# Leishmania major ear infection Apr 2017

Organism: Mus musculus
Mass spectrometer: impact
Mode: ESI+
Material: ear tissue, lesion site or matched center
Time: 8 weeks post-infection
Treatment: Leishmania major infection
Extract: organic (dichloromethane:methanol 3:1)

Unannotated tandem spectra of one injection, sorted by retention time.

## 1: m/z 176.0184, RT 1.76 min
| m/z | rel. int. |
|---|---|
| 79.0048 | 7 |
| 84.9672 | 100 |
| 87.0002 | 11 |
| 97.0136 | 20 |
| 107.0011 | 13 |
| 107.9553 | 10 |
| 125.0122 | 8 |
| 134.9927 | 7 |
| 138.9573 | 13 |
| 152.9592 | 12 |
| 153.0034 | 9 |
| 156.9677 | 40 |
| 157.9653 | 7 |
| 158.9771 | 19 |

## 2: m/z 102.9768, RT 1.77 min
| m/z | rel. int. |
|---|---|
| 79.0250 | 10 |
| 84.9669 | 100 |
| 97.0385 | 8 |
| 102.9798 | 14 |

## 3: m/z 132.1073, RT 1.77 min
| m/z | rel. int. |
|---|---|
| 78.9935 | 5 |
| 84.9674 | 100 |
| 86.1030 | 3 |
| 86.9970 | 3 |
| 98.0627 | 3 |
| 99.0093 | 3 |
| 102.9766 | 10 |
| 105.0016 | 10 |
| 113.0058 | 6 |
| 115.9747 | 12 |
| 117.0087 | 5 |
| 120.0385 | 3 |
| 120.9858 | 8 |
| 124.9799 | 4 |

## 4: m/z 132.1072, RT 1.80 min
| m/z | rel. int. |
|---|---|
| 84.9680 | 100 |
| 86.1027 | 16 |
| 90.9554 | 11 |
| 96.0599 | 6 |
| 102.9764 | 10 |
| 104.0021 | 17 |
| 106.0020 | 13 |
| 115.0112 | 7 |
| 115.9726 | 5 |
| 116.9413 | 7 |
| 120.9872 | 5 |
| 123.9928 | 6 |
| 124.9790 | 9 |
| 127.0002 | 7 |

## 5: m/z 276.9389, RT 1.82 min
| m/z | rel. int. |
|---|---|
| 84.9678 | 37 |
| 134.9507 | 10 |
| 170.9680 | 17 |
| 188.9768 | 26 |
| 190.9326 | 10 |
| 195.9170 | 10 |
| 216.9421 | 14 |
| 217.9449 | 13 |
| 234.9544 | 100 |
| 235.9567 | 14 |
| 248.9435 | 24 |
| 252.9675 | 17 |
| 261.9095 | 10 |
| 266.9519 | 19 |

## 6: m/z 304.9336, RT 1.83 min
| m/z | rel. int. |
|---|---|
| 84.9677 | 5 |
| 183.9897 | 5 |
| 227.8865 | 7 |
| 237.8838 | 11 |
| 240.9420 | 6 |
| 245.8963 | 13 |
| 248.9334 | 14 |
| 259.1206 | 5 |
| 262.9112 | 6 |
| 263.9079 | 100 |
| 264.9047 | 13 |
| 266.9482 | 6 |
| 281.9163 | 28 |
| 284.9219 | 5 |

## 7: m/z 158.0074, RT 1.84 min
| m/z | rel. int. |
|---|---|
| 79.0056 | 12 |
| 94.9964 | 5 |
| 97.0011 | 11 |
| 97.0159 | 13 |
| 104.0024 | 13 |
| 107.0000 | 10 |
| 115.9762 | 8 |
| 124.9797 | 15 |
| 125.0092 | 13 |
| 133.9856 | 51 |
| 134.9823 | 6 |
| 142.9899 | 100 |
| 143.9889 | 9 |
| 152.9563 | 10 |

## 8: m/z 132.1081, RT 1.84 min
| m/z | rel. int. |
|---|---|
| 84.9671 | 100 |
| 85.9957 | 6 |
| 86.1049 | 14 |
| 86.9623 | 6 |
| 91.0120 | 7 |
| 97.9618 | 6 |
| 102.9786 | 23 |
| 104.0044 | 6 |
| 105.9149 | 4 |
| 113.0110 | 8 |
| 115.9325 | 7 |
| 115.9762 | 7 |
| 124.9802 | 16 |
| 128.9915 | 5 |

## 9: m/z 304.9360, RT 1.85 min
| m/z | rel. int. |
|---|---|
| 84.9656 | 11 |
| 104.0620 | 8 |
| 113.0754 | 7 |
| 164.9778 | 6 |
| 174.9132 | 6 |
| 227.8864 | 9 |
| 236.9545 | 7 |
| 245.8951 | 20 |
| 261.9200 | 6 |
| 263.9099 | 100 |
| 264.9055 | 11 |
| 267.1691 | 6 |
| 281.9201 | 27 |
| 286.9206 | 10 |

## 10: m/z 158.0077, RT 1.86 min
| m/z | rel. int. |
|---|---|
| 79.0022 | 4 |
| 94.9978 | 4 |
| 97.0027 | 4 |
| 97.0151 | 5 |
| 104.0018 | 14 |
| 113.0110 | 4 |
| 115.9751 | 5 |
| 124.9810 | 9 |
| 125.0091 | 7 |
| 133.9858 | 45 |
| 134.9876 | 4 |
| 138.9705 | 4 |
| 142.9910 | 100 |
| 143.9891 | 5 |

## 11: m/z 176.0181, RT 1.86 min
| m/z | rel. int. |
|---|---|
| 79.0028 | 13 |
| 84.9678 | 100 |
| 125.0109 | 17 |
| 125.9961 | 13 |
| 134.0058 | 12 |
| 134.9460 | 16 |
| 135.0024 | 13 |
| 140.9628 | 12 |
| 142.9905 | 15 |
| 148.0475 | 10 |
| 152.9554 | 12 |
| 156.9684 | 54 |
| 158.9742 | 27 |
| 170.9668 | 11 |

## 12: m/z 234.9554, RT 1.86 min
| m/z | rel. int. |
|---|---|
| 116.0081 | 6 |
| 126.9709 | 6 |
| 151.9364 | 8 |
| 168.9328 | 10 |
| 168.9802 | 8 |
| 170.9458 | 6 |
| 198.9346 | 14 |
| 199.9319 | 6 |
| 201.9321 | 8 |
| 203.9195 | 6 |
| 203.9343 | 6 |
| 215.9213 | 6 |
| 216.9403 | 16 |
| 234.9560 | 100 |

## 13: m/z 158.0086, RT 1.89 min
| m/z | rel. int. |
|---|---|
| 79.0038 | 7 |
| 84.9663 | 3 |
| 90.9548 | 6 |
| 97.0144 | 11 |
| 104.0030 | 11 |
| 106.9976 | 6 |
| 124.9799 | 9 |
| 133.9849 | 60 |
| 134.9845 | 9 |
| 142.9898 | 100 |
| 143.9894 | 10 |
| 144.9844 | 4 |
| 151.9930 | 3 |
| 152.9596 | 7 |

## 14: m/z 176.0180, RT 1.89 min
| m/z | rel. int. |
|---|---|
| 84.9665 | 100 |
| 88.9578 | 19 |
| 97.0136 | 20 |
| 122.0296 | 17 |
| 125.0248 | 13 |
| 125.9630 | 31 |
| 133.9907 | 21 |
| 134.9421 | 17 |
| 136.9807 | 11 |
| 138.9667 | 69 |
| 142.9891 | 24 |
| 156.9695 | 85 |
| 159.9846 | 12 |
| 170.9687 | 21 |

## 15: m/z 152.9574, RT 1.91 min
| m/z | rel. int. |
|---|---|
| 84.9622 | 15 |
| 86.9492 | 17 |
| 88.9613 | 24 |
| 89.0004 | 16 |
| 90.9538 | 14 |
| 97.0168 | 15 |
| 103.9870 | 15 |
| 104.0049 | 18 |
| 107.0027 | 14 |
| 108.0950 | 21 |
| 116.9376 | 49 |
| 134.9459 | 91 |
| 142.9905 | 31 |
| 152.9604 | 100 |

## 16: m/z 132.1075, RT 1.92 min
| m/z | rel. int. |
|---|---|
| 78.9891 | 4 |
| 79.0052 | 4 |
| 84.9447 | 5 |
| 84.9670 | 100 |
| 85.9686 | 5 |
| 86.1045 | 20 |
| 86.9684 | 3 |
| 90.9572 | 4 |
| 95.0002 | 4 |
| 102.9767 | 30 |
| 103.9813 | 11 |
| 104.0026 | 22 |
| 105.0100 | 7 |
| 124.9751 | 14 |

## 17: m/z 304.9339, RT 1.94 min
| m/z | rel. int. |
|---|---|
| 93.0812 | 7 |
| 158.9334 | 7 |
| 212.9164 | 9 |
| 221.9267 | 11 |
| 228.9359 | 8 |
| 232.8833 | 7 |
| 237.8813 | 16 |
| 245.8966 | 13 |
| 248.9370 | 9 |
| 263.9088 | 100 |
| 269.9203 | 9 |
| 270.9074 | 8 |
| 274.8824 | 7 |
| 281.9148 | 27 |

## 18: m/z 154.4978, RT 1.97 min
| m/z | rel. int. |
|---|---|
| 79.0056 | 7 |
| 82.0225 | 7 |
| 90.9553 | 9 |
| 97.0138 | 13 |
| 104.0043 | 24 |
| 105.0087 | 7 |
| 115.9747 | 12 |
| 123.0151 | 10 |
| 124.9846 | 14 |
| 128.9910 | 10 |
| 133.9838 | 62 |
| 134.9442 | 11 |
| 142.9891 | 100 |
| 152.9502 | 8 |

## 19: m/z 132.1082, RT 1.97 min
| m/z | rel. int. |
|---|---|
| 79.0627 | 3 |
| 81.0072 | 4 |
| 84.9673 | 100 |
| 85.9742 | 4 |
| 94.9979 | 3 |
| 99.0080 | 3 |
| 102.0193 | 4 |
| 102.9771 | 11 |
| 104.0025 | 20 |
| 105.0037 | 5 |
| 115.9789 | 4 |
| 120.9887 | 6 |
| 122.0319 | 3 |
| 125.9968 | 4 |

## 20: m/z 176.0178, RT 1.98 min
| m/z | rel. int. |
|---|---|
| 84.9670 | 100 |
| 88.9613 | 16 |
| 97.0128 | 28 |
| 102.9790 | 31 |
| 116.9370 | 11 |
| 125.0061 | 18 |
| 134.9485 | 14 |
| 134.9992 | 17 |
| 138.9630 | 11 |
| 152.9562 | 14 |
| 156.9686 | 78 |
| 157.9636 | 15 |
| 158.9716 | 14 |
| 170.9661 | 17 |

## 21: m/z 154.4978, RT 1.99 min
| m/z | rel. int. |
|---|---|
| 78.9932 | 5 |
| 81.0783 | 4 |
| 97.0000 | 8 |
| 100.0312 | 5 |
| 104.0037 | 28 |
| 110.1019 | 6 |
| 122.0028 | 5 |
| 124.9815 | 10 |
| 133.9678 | 5 |
| 133.9870 | 12 |
| 134.9232 | 6 |
| 142.9904 | 100 |
| 146.9982 | 5 |
| 152.9579 | 12 |

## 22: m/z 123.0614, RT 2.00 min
| m/z | rel. int. |
|---|---|
| 78.0427 | 43 |
| 79.0045 | 28 |
| 80.0568 | 100 |
| 81.0014 | 18 |
| 82.9895 | 20 |
| 85.9922 | 21 |
| 90.9552 | 22 |
| 96.0534 | 31 |
| 96.9998 | 21 |
| 99.0015 | 23 |
| 103.9998 | 48 |
| 105.9972 | 20 |
| 109.0216 | 21 |
| 123.0607 | 99 |

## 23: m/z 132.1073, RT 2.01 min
| m/z | rel. int. |
|---|---|
| 84.9677 | 100 |
| 85.9714 | 6 |
| 86.1046 | 10 |
| 94.9981 | 5 |
| 96.9964 | 7 |
| 102.9748 | 14 |
| 103.0618 | 8 |
| 104.0010 | 13 |
| 106.0004 | 6 |
| 115.0036 | 7 |
| 120.9868 | 10 |
| 123.0235 | 5 |
| 124.9794 | 16 |
| 125.9893 | 4 |

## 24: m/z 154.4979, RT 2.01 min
| m/z | rel. int. |
|---|---|
| 93.0519 | 7 |
| 94.9986 | 5 |
| 97.0040 | 12 |
| 103.9999 | 13 |
| 107.9867 | 7 |
| 113.0051 | 7 |
| 115.0139 | 9 |
| 124.9811 | 17 |
| 133.9864 | 42 |
| 134.0704 | 5 |
| 134.1696 | 7 |
| 134.9471 | 16 |
| 142.9897 | 100 |
| 152.9546 | 10 |

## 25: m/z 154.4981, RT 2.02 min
| m/z | rel. int. |
|---|---|
| 92.9556 | 4 |
| 95.0173 | 6 |
| 105.0108 | 3 |
| 107.0261 | 4 |
| 107.9590 | 4 |
| 108.0513 | 3 |
| 124.9819 | 12 |
| 125.0085 | 5 |
| 133.9858 | 39 |
| 141.0645 | 5 |
| 142.8707 | 3 |
| 142.9898 | 100 |
| 146.9777 | 5 |
| 152.9619 | 6 |

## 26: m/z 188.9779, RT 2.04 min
| m/z | rel. int. |
|---|---|
| 84.9675 | 100 |
| 102.9762 | 19 |
| 118.9490 | 21 |
| 121.9748 | 9 |
| 136.9390 | 11 |
| 140.9724 | 13 |
| 141.9537 | 10 |
| 143.0082 | 12 |
| 144.0104 | 10 |
| 145.0686 | 9 |
| 152.9592 | 17 |
| 159.9828 | 12 |
| 170.9684 | 18 |
| 175.9858 | 10 |

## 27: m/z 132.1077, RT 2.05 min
| m/z | rel. int. |
|---|---|
| 74.9878 | 4 |
| 84.9669 | 100 |
| 86.1043 | 8 |
| 86.9730 | 3 |
| 94.9961 | 5 |
| 97.0030 | 6 |
| 99.0087 | 3 |
| 102.9771 | 16 |
| 104.0013 | 9 |
| 112.9718 | 4 |
| 114.0086 | 5 |
| 115.9711 | 4 |
| 122.9892 | 4 |
| 124.9790 | 9 |

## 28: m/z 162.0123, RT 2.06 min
| m/z | rel. int. |
|---|---|
| 79.0047 | 8 |
| 84.9681 | 28 |
| 87.0280 | 5 |
| 97.0007 | 7 |
| 115.0158 | 5 |
| 115.0617 | 6 |
| 118.9508 | 8 |
| 124.9815 | 8 |
| 131.0048 | 5 |
| 133.9852 | 31 |
| 134.9283 | 5 |
| 142.9906 | 100 |
| 144.1891 | 7 |
| 152.9550 | 7 |

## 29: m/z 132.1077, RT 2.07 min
| m/z | rel. int. |
|---|---|
| 84.9663 | 100 |
| 86.1041 | 28 |
| 88.9581 | 5 |
| 88.9889 | 6 |
| 94.9994 | 6 |
| 95.9955 | 5 |
| 98.0676 | 4 |
| 99.0107 | 9 |
| 102.9768 | 13 |
| 104.0025 | 23 |
| 105.0030 | 12 |
| 106.9719 | 11 |
| 113.0044 | 5 |
| 115.9784 | 6 |

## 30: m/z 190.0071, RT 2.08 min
| m/z | rel. int. |
|---|---|
| 84.9663 | 100 |
| 85.0967 | 6 |
| 86.9733 | 5 |
| 91.0645 | 5 |
| 97.1127 | 7 |
| 102.9775 | 21 |
| 107.9976 | 5 |
| 118.9456 | 5 |
| 120.9869 | 21 |
| 134.9463 | 6 |
| 137.9801 | 6 |
| 152.9585 | 11 |
| 170.9733 | 12 |
| 186.9435 | 7 |

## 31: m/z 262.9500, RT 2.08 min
| m/z | rel. int. |
|---|---|
| 104.0023 | 11 |
| 120.9848 | 17 |
| 156.9905 | 11 |
| 165.0235 | 11 |
| 200.9384 | 13 |
| 216.9471 | 13 |
| 218.9593 | 20 |
| 234.9246 | 12 |
| 234.9533 | 100 |
| 235.9556 | 13 |
| 245.9334 | 12 |
| 252.9380 | 16 |
| 252.9678 | 32 |
| 262.9487 | 18 |

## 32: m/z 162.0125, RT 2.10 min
| m/z | rel. int. |
|---|---|
| 76.9903 | 4 |
| 79.9606 | 6 |
| 84.9663 | 23 |
| 85.0265 | 4 |
| 85.9929 | 5 |
| 97.0014 | 6 |
| 104.0019 | 16 |
| 106.9676 | 8 |
| 115.0084 | 4 |
| 123.0070 | 4 |
| 124.9824 | 7 |
| 133.9842 | 36 |
| 134.1466 | 5 |
| 142.9912 | 100 |

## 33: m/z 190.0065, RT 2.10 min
| m/z | rel. int. |
|---|---|
| 82.0706 | 10 |
| 84.9666 | 100 |
| 93.0274 | 11 |
| 102.9788 | 16 |
| 104.0052 | 14 |
| 113.0357 | 11 |
| 120.0866 | 13 |
| 121.9724 | 16 |
| 122.9608 | 14 |
| 125.9904 | 14 |
| 132.0905 | 10 |
| 155.0084 | 13 |
| 158.9836 | 11 |
| 172.9707 | 10 |

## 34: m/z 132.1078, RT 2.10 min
| m/z | rel. int. |
|---|---|
| 78.9916 | 7 |
| 84.9667 | 100 |
| 86.1016 | 8 |
| 95.0013 | 5 |
| 97.0025 | 9 |
| 99.0096 | 8 |
| 102.9776 | 17 |
| 104.0022 | 6 |
| 105.9993 | 7 |
| 108.9210 | 5 |
| 108.9645 | 7 |
| 108.9995 | 7 |
| 113.0037 | 4 |
| 124.9833 | 15 |

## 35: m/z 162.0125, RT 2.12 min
| m/z | rel. int. |
|---|---|
| 78.9933 | 16 |
| 84.9671 | 20 |
| 104.0012 | 11 |
| 106.9964 | 11 |
| 115.0155 | 13 |
| 115.9779 | 8 |
| 124.9797 | 16 |
| 125.9901 | 7 |
| 129.0095 | 8 |
| 131.0477 | 11 |
| 133.9859 | 46 |
| 142.9903 | 100 |
| 143.9928 | 7 |
| 152.9571 | 15 |

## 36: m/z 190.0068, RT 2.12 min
| m/z | rel. int. |
|---|---|
| 84.9666 | 100 |
| 102.9762 | 42 |
| 116.9709 | 6 |
| 119.0930 | 6 |
| 120.9872 | 13 |
| 121.9720 | 11 |
| 123.0512 | 9 |
| 124.9769 | 6 |
| 125.9883 | 8 |
| 133.9850 | 8 |
| 134.9418 | 6 |
| 135.9460 | 11 |
| 141.9681 | 8 |
| 170.9631 | 18 |

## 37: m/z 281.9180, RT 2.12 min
| m/z | rel. int. |
|---|---|
| 116.9358 | 13 |
| 203.9361 | 15 |
| 227.8788 | 30 |
| 234.9481 | 24 |
| 237.8855 | 16 |
| 242.9211 | 13 |
| 244.9385 | 20 |
| 245.9042 | 26 |
| 248.9388 | 19 |
| 255.8894 | 13 |
| 261.9089 | 30 |
| 263.9111 | 100 |
| 265.9065 | 18 |
| 281.9176 | 53 |

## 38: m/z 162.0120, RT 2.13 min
| m/z | rel. int. |
|---|---|
| 76.9644 | 9 |
| 76.9886 | 7 |
| 84.9685 | 18 |
| 93.0277 | 6 |
| 113.0099 | 6 |
| 118.9516 | 14 |
| 124.9800 | 26 |
| 126.0518 | 7 |
| 133.9846 | 80 |
| 134.1152 | 8 |
| 134.9937 | 7 |
| 135.9771 | 6 |
| 142.9893 | 100 |
| 143.9866 | 6 |

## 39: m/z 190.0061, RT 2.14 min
| m/z | rel. int. |
|---|---|
| 84.9676 | 100 |
| 87.9623 | 7 |
| 88.9581 | 8 |
| 102.9762 | 25 |
| 109.0749 | 9 |
| 117.0429 | 8 |
| 120.9846 | 20 |
| 134.9480 | 9 |
| 135.0088 | 7 |
| 144.0090 | 7 |
| 152.9543 | 15 |
| 168.9342 | 8 |
| 174.9751 | 7 |
| 179.0266 | 8 |

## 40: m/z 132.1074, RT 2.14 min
| m/z | rel. int. |
|---|---|
| 81.0763 | 6 |
| 84.9669 | 100 |
| 86.1060 | 7 |
| 87.9896 | 6 |
| 97.0058 | 3 |
| 98.0342 | 4 |
| 99.9646 | 4 |
| 102.9785 | 14 |
| 104.0051 | 11 |
| 105.0076 | 3 |
| 105.9964 | 14 |
| 115.9674 | 5 |
| 120.9863 | 12 |
| 124.9771 | 8 |

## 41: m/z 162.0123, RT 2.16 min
| m/z | rel. int. |
|---|---|
| 84.9673 | 32 |
| 97.0027 | 29 |
| 104.0040 | 42 |
| 105.0059 | 9 |
| 116.9789 | 10 |
| 118.9474 | 8 |
| 123.0116 | 7 |
| 131.9832 | 9 |
| 132.9810 | 9 |
| 133.9861 | 80 |
| 140.8183 | 7 |
| 142.9896 | 100 |
| 152.9575 | 28 |
| 154.9783 | 8 |

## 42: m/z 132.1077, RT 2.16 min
| m/z | rel. int. |
|---|---|
| 84.9673 | 100 |
| 86.1006 | 9 |
| 87.0979 | 6 |
| 87.9878 | 6 |
| 91.0608 | 6 |
| 94.9974 | 13 |
| 97.0130 | 7 |
| 97.9628 | 7 |
| 102.9770 | 8 |
| 104.0041 | 33 |
| 107.0011 | 11 |
| 118.9814 | 4 |
| 120.9495 | 4 |
| 124.9805 | 12 |

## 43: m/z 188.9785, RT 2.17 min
| m/z | rel. int. |
|---|---|
| 84.9679 | 100 |
| 88.9604 | 6 |
| 90.9515 | 6 |
| 102.9752 | 19 |
| 104.0033 | 6 |
| 105.0507 | 6 |
| 118.9479 | 6 |
| 120.9873 | 10 |
| 128.0537 | 5 |
| 128.1215 | 8 |
| 144.0061 | 10 |
| 170.9672 | 10 |
| 171.9472 | 6 |
| 176.9783 | 5 |

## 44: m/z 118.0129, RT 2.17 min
| m/z | rel. int. |
|---|---|
| 76.9890 | 10 |
| 78.9930 | 20 |
| 85.9915 | 10 |
| 86.9934 | 15 |
| 94.9979 | 81 |
| 95.9972 | 13 |
| 97.0019 | 42 |
| 104.0027 | 100 |
| 113.0075 | 24 |
| 115.9982 | 6 |

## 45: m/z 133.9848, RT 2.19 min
| m/z | rel. int. |
|---|---|
| 84.9681 | 10 |
| 85.9935 | 8 |
| 87.1087 | 9 |
| 92.9958 | 11 |
| 97.0116 | 18 |
| 97.9628 | 10 |
| 104.0037 | 18 |
| 106.9692 | 10 |
| 113.0060 | 10 |
| 115.9739 | 38 |
| 116.9362 | 38 |
| 124.9776 | 37 |
| 125.0105 | 13 |
| 133.9851 | 100 |

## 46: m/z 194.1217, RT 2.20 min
| m/z | rel. int. |
|---|---|
| 77.0473 | 4 |
| 82.0250 | 5 |
| 106.8565 | 6 |
| 107.0550 | 62 |
| 108.0601 | 5 |
| 126.9730 | 6 |
| 134.8306 | 5 |
| 135.0487 | 100 |
| 136.0500 | 10 |
| 136.9331 | 5 |
| 154.9636 | 5 |
| 164.9937 | 6 |
| 174.9917 | 9 |
| 194.1231 | 51 |

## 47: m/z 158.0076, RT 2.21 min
| m/z | rel. int. |
|---|---|
| 74.9401 | 8 |
| 79.0061 | 26 |
| 90.9561 | 13 |
| 97.0055 | 16 |
| 97.0155 | 16 |
| 106.9989 | 15 |
| 115.9769 | 9 |
| 124.9796 | 16 |
| 125.0100 | 11 |
| 125.9694 | 9 |
| 133.9860 | 33 |
| 134.8454 | 9 |
| 142.9901 | 100 |
| 153.0020 | 8 |

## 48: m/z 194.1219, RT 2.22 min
| m/z | rel. int. |
|---|---|
| 84.9668 | 5 |
| 89.9663 | 3 |
| 106.0115 | 4 |
| 107.0551 | 100 |
| 108.0539 | 7 |
| 133.9474 | 2 |
| 134.0195 | 3 |
| 135.0492 | 99 |
| 136.0544 | 13 |
| 152.9638 | 2 |
| 170.9648 | 2 |
| 172.9689 | 2 |
| 183.0317 | 3 |
| 194.1197 | 31 |

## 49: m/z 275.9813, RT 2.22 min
| m/z | rel. int. |
|---|---|
| 84.9683 | 9 |
| 93.0549 | 8 |
| 102.9795 | 6 |
| 183.9119 | 4 |
| 185.9353 | 5 |
| 188.9798 | 4 |
| 198.9386 | 6 |
| 213.9323 | 9 |
| 216.9449 | 11 |
| 234.9558 | 100 |
| 236.9518 | 7 |
| 239.9406 | 5 |
| 252.9647 | 23 |
| 254.9644 | 5 |

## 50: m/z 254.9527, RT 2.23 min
| m/z | rel. int. |
|---|---|
| 84.0895 | 26 |
| 84.9658 | 25 |
| 120.0841 | 18 |
| 158.9366 | 16 |
| 168.9824 | 32 |
| 169.9390 | 23 |
| 174.9929 | 24 |
| 185.9308 | 28 |
| 203.9444 | 38 |
| 213.9265 | 16 |
| 234.9564 | 100 |
| 235.9473 | 35 |
| 236.9507 | 30 |
| 252.9544 | 59 |

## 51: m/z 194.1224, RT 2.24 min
| m/z | rel. int. |
|---|---|
| 79.0619 | 9 |
| 83.0553 | 7 |
| 84.9670 | 10 |
| 88.0018 | 9 |
| 95.0563 | 10 |
| 105.0496 | 19 |
| 107.0551 | 100 |
| 110.0640 | 7 |
| 119.9950 | 6 |
| 133.0146 | 7 |
| 135.0488 | 79 |
| 136.0536 | 20 |
| 185.0766 | 8 |
| 194.1226 | 32 |

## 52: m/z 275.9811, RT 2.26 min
| m/z | rel. int. |
|---|---|
| 79.0135 | 5 |
| 84.0875 | 11 |
| 84.9666 | 13 |
| 86.1041 | 5 |
| 146.0603 | 5 |
| 183.9154 | 8 |
| 188.9735 | 5 |
| 198.9368 | 12 |
| 203.9428 | 7 |
| 213.9254 | 9 |
| 216.9422 | 6 |
| 234.9554 | 100 |
| 236.9527 | 9 |
| 252.9666 | 33 |

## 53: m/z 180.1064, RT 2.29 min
| m/z | rel. int. |
|---|---|
| 91.0600 | 8 |
| 93.0763 | 12 |
| 103.0606 | 11 |
| 104.0634 | 5 |
| 105.0404 | 7 |
| 113.9916 | 5 |
| 120.0864 | 100 |
| 121.0726 | 9 |
| 122.0738 | 5 |
| 134.0632 | 5 |
| 170.9713 | 10 |
| 174.9892 | 16 |
| 175.9851 | 5 |
| 176.9856 | 8 |

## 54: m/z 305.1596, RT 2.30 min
| m/z | rel. int. |
|---|---|
| 84.0872 | 35 |
| 86.1032 | 19 |
| 110.0762 | 28 |
| 120.0889 | 18 |
| 129.1111 | 23 |
| 132.9668 | 16 |
| 168.9878 | 25 |
| 199.9344 | 12 |
| 202.0766 | 13 |
| 221.0391 | 15 |
| 227.8837 | 13 |
| 245.9048 | 12 |
| 263.9063 | 52 |
| 305.1568 | 100 |

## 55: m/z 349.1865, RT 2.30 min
| m/z | rel. int. |
|---|---|
| 84.0860 | 25 |
| 86.1040 | 17 |
| 87.0597 | 8 |
| 91.0608 | 14 |
| 112.0891 | 5 |
| 120.0844 | 15 |
| 121.0915 | 6 |
| 125.0720 | 6 |
| 142.1014 | 5 |
| 148.0582 | 5 |
| 155.0852 | 6 |
| 189.0249 | 5 |
| 244.1404 | 5 |
| 349.1862 | 100 |

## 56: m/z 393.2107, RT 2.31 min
| m/z | rel. int. |
|---|---|
| 83.0682 | 4 |
| 84.0513 | 5 |
| 84.0887 | 17 |
| 86.1021 | 14 |
| 95.0674 | 4 |
| 110.0774 | 6 |
| 120.0861 | 13 |
| 129.1061 | 4 |
| 130.0724 | 3 |
| 131.0558 | 3 |
| 147.1170 | 3 |
| 159.0916 | 5 |
| 184.0768 | 3 |
| 393.2107 | 100 |

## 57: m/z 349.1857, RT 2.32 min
| m/z | rel. int. |
|---|---|
| 83.0685 | 9 |
| 84.0506 | 8 |
| 84.0900 | 18 |
| 86.1026 | 9 |
| 91.0613 | 11 |
| 95.0594 | 11 |
| 103.0633 | 7 |
| 110.0790 | 17 |
| 120.0859 | 12 |
| 215.8819 | 8 |
| 232.7640 | 7 |
| 239.0987 | 7 |
| 300.1241 | 8 |
| 349.1854 | 100 |

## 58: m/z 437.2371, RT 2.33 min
| m/z | rel. int. |
|---|---|
| 84.0862 | 11 |
| 86.1035 | 7 |
| 98.0689 | 5 |
| 104.0597 | 3 |
| 110.0782 | 4 |
| 120.0851 | 15 |
| 127.0417 | 5 |
| 129.1083 | 8 |
| 136.0806 | 7 |
| 147.0507 | 4 |
| 179.0805 | 3 |
| 184.0761 | 6 |
| 368.8840 | 4 |
| 437.2378 | 100 |

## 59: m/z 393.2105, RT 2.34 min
| m/z | rel. int. |
|---|---|
| 84.0884 | 12 |
| 86.1034 | 4 |
| 120.0853 | 12 |
| 128.9915 | 4 |
| 129.1107 | 5 |
| 130.0905 | 4 |
| 146.0608 | 4 |
| 157.0715 | 4 |
| 262.0250 | 4 |
| 274.8864 | 4 |
| 318.8783 | 4 |
| 349.1105 | 4 |
| 354.8853 | 5 |
| 393.2116 | 100 |

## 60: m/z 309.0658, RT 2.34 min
| m/z | rel. int. |
|---|---|
| 84.0534 | 24 |
| 91.0615 | 18 |
| 120.0888 | 28 |
| 125.0072 | 14 |
| 169.0113 | 14 |
| 184.0805 | 19 |
| 188.9389 | 14 |
| 196.0762 | 21 |
| 242.9142 | 14 |
| 262.8934 | 13 |
| 273.1799 | 13 |
| 297.9008 | 15 |
| 298.8984 | 15 |
| 309.0643 | 100 |
